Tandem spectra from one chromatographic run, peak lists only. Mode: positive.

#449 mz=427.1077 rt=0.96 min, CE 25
above 50% of base peak	159.0274, 291.0692

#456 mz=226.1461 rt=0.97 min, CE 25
above 50% of base peak	226.1456
15-50%	211.1225
below 15%	183.0913, 184.0955

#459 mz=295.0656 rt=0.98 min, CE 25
above 50% of base peak	159.0274
below 15%	169.9854

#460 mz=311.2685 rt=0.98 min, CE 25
above 50% of base peak	311.2684
below 15%	89.0601, 133.0857, 235.1687, 259.1681

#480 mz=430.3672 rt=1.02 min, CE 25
above 50% of base peak	430.3678
below 15%	430.1881, 430.2271, 430.5068

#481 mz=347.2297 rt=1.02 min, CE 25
above 50% of base peak	347.2300
below 15%	102.0916, 173.0965, 210.0506, 211.0522, 288.1410, 291.2154, 301.2204

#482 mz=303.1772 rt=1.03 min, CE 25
above 50% of base peak	303.1768
below 15%	301.2253

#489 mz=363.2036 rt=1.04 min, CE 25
above 50% of base peak	363.2061
below 15%	176.0643, 202.0606, 210.0495, 227.0254

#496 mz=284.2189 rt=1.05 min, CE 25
above 50% of base peak	284.2185
below 15%	89.0597, 133.0860, 152.0564, 267.1833

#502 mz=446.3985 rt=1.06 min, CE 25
above 50% of base peak	446.3995
below 15%	428.3967

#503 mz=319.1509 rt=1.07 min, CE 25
above 50% of base peak	319.1480
below 15%	86.0970, 104.0523, 138.9704, 146.0618, 146.1175, 169.9849, 171.9798, 172.8752, 315.2302

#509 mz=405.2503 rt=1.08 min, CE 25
above 50% of base peak	201.9339, 390.1867
15-50%	97.0904, 110.9534

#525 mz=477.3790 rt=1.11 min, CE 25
above 50% of base peak	102.1279

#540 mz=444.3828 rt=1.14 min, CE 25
above 50% of base peak	444.3844
below 15%	111.0913, 111.1009, 426.3728

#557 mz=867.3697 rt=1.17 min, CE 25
above 50% of base peak	453.1664

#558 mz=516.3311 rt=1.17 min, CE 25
above 50% of base peak	102.1279
below 15%	102.0916, 119.0856

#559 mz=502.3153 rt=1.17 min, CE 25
above 50% of base peak	88.1125
below 15%	86.9091, 119.0855

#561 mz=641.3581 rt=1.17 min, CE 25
above 50% of base peak	184.0992, 227.1538
below 15%	185.1069

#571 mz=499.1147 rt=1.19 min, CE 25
above 50% of base peak	84.9117
below 15%	499.1140

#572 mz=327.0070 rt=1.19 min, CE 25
above 50% of base peak	116.0529, 327.0070
15-50%	88.0219
below 15%	228.9648, 297.9680

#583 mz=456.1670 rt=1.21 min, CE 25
above 50% of base peak	456.1699
below 15%	114.0375, 145.1221, 228.1209

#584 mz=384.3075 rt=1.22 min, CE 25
above 50% of base peak	384.3069
below 15%	89.0597, 96.0730, 96.0808

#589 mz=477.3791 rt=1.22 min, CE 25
above 50% of base peak	102.1279

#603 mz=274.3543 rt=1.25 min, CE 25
above 50% of base peak	256.2628
15-50%	88.0760, 106.0863

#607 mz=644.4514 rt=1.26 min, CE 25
above 50% of base peak	230.2473

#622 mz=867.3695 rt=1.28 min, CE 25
above 50% of base peak	453.1664

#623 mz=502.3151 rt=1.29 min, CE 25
above 50% of base peak	88.1125
below 15%	86.9090, 119.0855

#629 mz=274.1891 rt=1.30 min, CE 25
above 50% of base peak	88.0761, 106.0864, 256.2626

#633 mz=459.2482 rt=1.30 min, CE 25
above 50% of base peak	119.0855
15-50%	120.0889
below 15%	135.0803, 136.0837, 227.2128, 415.2120, 442.1937

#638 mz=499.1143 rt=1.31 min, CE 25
above 50% of base peak	84.9117
below 15%	499.1132

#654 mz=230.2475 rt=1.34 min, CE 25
above 50% of base peak	230.2473
below 15%	212.2368

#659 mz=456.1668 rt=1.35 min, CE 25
above 50% of base peak	456.1691
below 15%	77.8728, 102.1280, 114.0384, 225.1486, 227.1492, 227.1729, 301.2138, 301.2510, 302.7860, 410.2501, 420.3243, 438.3344

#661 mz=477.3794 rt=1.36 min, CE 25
above 50% of base peak	102.1280

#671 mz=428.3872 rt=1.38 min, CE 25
above 50% of base peak	428.3880
below 15%	95.0859, 107.0926, 107.1017, 116.0530, 172.1151, 227.7926

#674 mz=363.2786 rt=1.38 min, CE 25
above 50% of base peak	363.2776
15-50%	301.2917
below 15%	95.0855, 119.0852, 126.0219, 186.1272, 256.2629, 257.2661, 300.2885, 301.2333, 345.3173

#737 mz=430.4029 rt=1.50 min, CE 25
above 50% of base peak	430.4048
below 15%	342.2790, 395.3694, 412.3591

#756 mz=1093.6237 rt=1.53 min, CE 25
above 50% of base peak	184.0730
15-50%	568.3386
below 15%	86.0969, 104.1072, 550.3287

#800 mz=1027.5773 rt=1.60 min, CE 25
above 50% of base peak	361.2728, 385.2728
below 15%	91.0546, 93.0702, 119.0856, 203.1791, 269.2257, 502.2910, 526.2919

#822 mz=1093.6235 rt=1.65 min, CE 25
above 50% of base peak	184.0729
15-50%	568.3383
below 15%	86.0968, 104.1071, 550.3280

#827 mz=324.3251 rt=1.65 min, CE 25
above 50% of base peak	324.3251
below 15%	81.0785, 81.0846

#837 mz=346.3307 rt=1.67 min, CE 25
above 50% of base peak	346.3302
15-50%	284.2937
below 15%	88.0756, 328.3195

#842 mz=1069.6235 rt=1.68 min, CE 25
above 50% of base peak	184.0729
15-50%	544.3383
below 15%	86.0968, 104.1071, 526.3271, 568.3386

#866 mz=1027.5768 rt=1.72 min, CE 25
above 50% of base peak	361.2726, 385.2726
below 15%	81.0703, 91.0545, 93.0702, 95.0858, 105.0700, 107.0856, 119.0855, 131.0854, 133.1011, 184.0730, 203.1790, 269.2256, 502.2909, 508.2750, 526.2914

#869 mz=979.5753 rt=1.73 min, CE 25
above 50% of base peak	337.2728, 361.2728
below 15%	81.0704, 91.0545, 95.0860, 119.0855, 203.1787, 216.0629, 269.2256, 330.2774, 460.2829, 478.2915, 484.2826, 502.2915

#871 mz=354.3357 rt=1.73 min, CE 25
above 50% of base peak	354.3348
below 15%	81.0704, 83.0860, 88.0760, 95.0857, 97.1012, 98.0602, 106.0862, 226.9400, 308.8986, 336.3254

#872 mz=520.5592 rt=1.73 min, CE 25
above 50% of base peak	184.0729
15-50%	104.1072
below 15%	86.0968, 502.3282

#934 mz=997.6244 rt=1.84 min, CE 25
above 50% of base peak	184.0730
15-50%	496.3388, 520.3386
below 15%	86.0969, 104.1072, 502.3280

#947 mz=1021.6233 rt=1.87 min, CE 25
above 50% of base peak	184.0729
15-50%	104.1071, 496.3383, 520.3386
below 15%	86.0968, 146.9816, 459.2464, 478.3271, 485.2618, 502.3259, 518.3195, 544.3383

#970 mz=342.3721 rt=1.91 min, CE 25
above 50% of base peak	342.3721
below 15%	226.9645, 301.2169

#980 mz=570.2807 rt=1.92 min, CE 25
above 50% of base peak	184.0728
15-50%	104.1071
below 15%	86.0967, 185.0762, 186.0771, 385.2724, 552.3410

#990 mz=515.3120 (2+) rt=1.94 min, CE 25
above 50% of base peak	104.1071
15-50%	478.3276, 515.3122
below 15%	86.0968, 105.1103, 240.0981, 313.2726, 449.1967, 475.2115, 478.2587, 479.3311, 485.7752, 486.2781, 534.2853, 658.2783, 926.5137, 927.5190

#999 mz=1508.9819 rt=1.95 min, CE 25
above 50% of base peak	104.1070, 459.2465, 518.3199
15-50%	1013.6516
below 15%	86.0967, 510.3538, 519.3237

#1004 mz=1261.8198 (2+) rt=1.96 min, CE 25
above 50% of base peak	104.1071, 518.3201
15-50%	459.2468, 519.3233, 1013.6519, 1014.6551
below 15%	86.0968, 105.1104, 460.2500, 510.3541, 520.3260, 1015.6562, 1509.9867

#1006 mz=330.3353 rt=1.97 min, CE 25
above 50% of base peak	330.3352
below 15%	106.0861, 226.9081, 312.3246

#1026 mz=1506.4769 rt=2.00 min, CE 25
above 50% of base peak	104.1072
15-50%	1011.1462
below 15%	86.0967, 105.1104, 184.0731, 198.0887, 478.3293, 496.3385, 510.3553, 515.3132, 515.8160, 762.9782, 763.4785, 926.5181, 927.5239, 1010.6463, 1011.6460, 1421.8484

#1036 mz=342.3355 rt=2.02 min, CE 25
above 50% of base peak	283.2623, 342.3351

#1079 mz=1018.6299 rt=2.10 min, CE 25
above 50% of base peak	104.1072, 184.0730
15-50%	496.3388, 497.3422, 522.3546, 523.3578
below 15%	86.0968, 105.1106, 185.0765, 258.1095, 478.3292, 479.3317, 504.3445, 505.3467

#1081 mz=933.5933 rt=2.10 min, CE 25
above 50% of base peak	313.2728, 339.2885
15-50%	436.2817, 454.2919, 462.2974, 480.3077
below 15%	155.0101, 216.0630, 265.2517, 282.2786, 308.2937, 393.2390, 419.2547

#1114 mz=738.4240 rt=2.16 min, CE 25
above 50% of base peak	102.1279

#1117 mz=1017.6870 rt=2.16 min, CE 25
above 50% of base peak	104.1072, 184.0730, 496.3386, 522.3544
below 15%	86.0968, 258.1104, 478.3280, 504.3441, 1017.6871

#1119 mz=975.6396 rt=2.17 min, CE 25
above 50% of base peak	104.1072, 184.0730, 496.3386
15-50%	522.3544
below 15%	86.0968, 478.3285, 504.3437

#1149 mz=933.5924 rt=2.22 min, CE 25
above 50% of base peak	313.2726, 339.2884
15-50%	436.2814, 454.2917, 462.2971, 480.3074
below 15%	155.0099, 198.0518, 216.0626, 265.2530, 282.2784, 308.2940, 393.2395, 419.2543

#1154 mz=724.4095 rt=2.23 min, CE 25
above 50% of base peak	88.1124

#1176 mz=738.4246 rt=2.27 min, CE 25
above 50% of base peak	102.1279

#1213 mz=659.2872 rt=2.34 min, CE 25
above 50% of base peak	659.2866
below 15%	89.0600, 133.0860, 142.8174, 164.8160, 175.1114, 175.9400, 177.1120, 184.0727, 195.9221, 313.2759, 314.2786, 345.0021, 365.6616, 393.0254, 543.2984

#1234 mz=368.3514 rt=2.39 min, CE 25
above 50% of base peak	309.2780, 368.3507

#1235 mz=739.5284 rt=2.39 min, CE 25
above 50% of base peak	739.5282
below 15%	102.1279, 103.1311, 184.8731, 184.8938, 403.2618, 459.2887, 477.2974

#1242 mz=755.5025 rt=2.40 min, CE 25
above 50% of base peak	755.5025
below 15%	83.9428, 103.8565, 104.1071, 184.0732, 301.2428, 318.1423, 338.3477, 416.7942, 424.7444, 503.1468

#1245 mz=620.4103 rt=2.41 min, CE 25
above 50% of base peak	185.0978
15-50%	576.4183
below 15%	135.0803, 184.0734, 229.0874, 620.4066

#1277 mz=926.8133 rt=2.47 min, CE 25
above 50% of base peak	104.1073, 184.0732, 228.0733, 599.5015
15-50%	109.1003, 118.9833, 133.1015, 144.9100, 301.2403, 776.9182, 867.4498

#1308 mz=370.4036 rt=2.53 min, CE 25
above 50% of base peak	370.4036
below 15%	214.1459, 301.2183, 311.2852

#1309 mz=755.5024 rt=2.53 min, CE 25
above 50% of base peak	755.4984
15-50%	184.0733
below 15%	104.1070, 112.8927, 251.9123, 301.2396, 357.8680, 660.3380

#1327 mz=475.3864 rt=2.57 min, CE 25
above 50% of base peak	194.1148

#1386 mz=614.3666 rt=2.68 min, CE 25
above 50% of base peak	341.3040
15-50%	104.1072, 158.0808, 487.2785, 542.3234, 546.3516, 560.3334
below 15%	86.0967, 122.0600, 140.0702, 146.9815, 176.0913, 220.0363, 276.0614, 294.0729, 465.2357

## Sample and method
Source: Mus musculus
Mass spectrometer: Thermo Q Exactive Plus Orbitrap
Study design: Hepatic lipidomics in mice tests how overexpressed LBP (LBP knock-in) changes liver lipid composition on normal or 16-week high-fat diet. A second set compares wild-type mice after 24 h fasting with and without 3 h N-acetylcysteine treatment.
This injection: genotype: wild type; treatment: 24 h fasting, no NAC; material: liver; method: positive mode, reversed phase C18; chromatography: Reversed phase; ACQUITY UPLC CSH C18 (100 x 2.1mm,1.7um)
Title: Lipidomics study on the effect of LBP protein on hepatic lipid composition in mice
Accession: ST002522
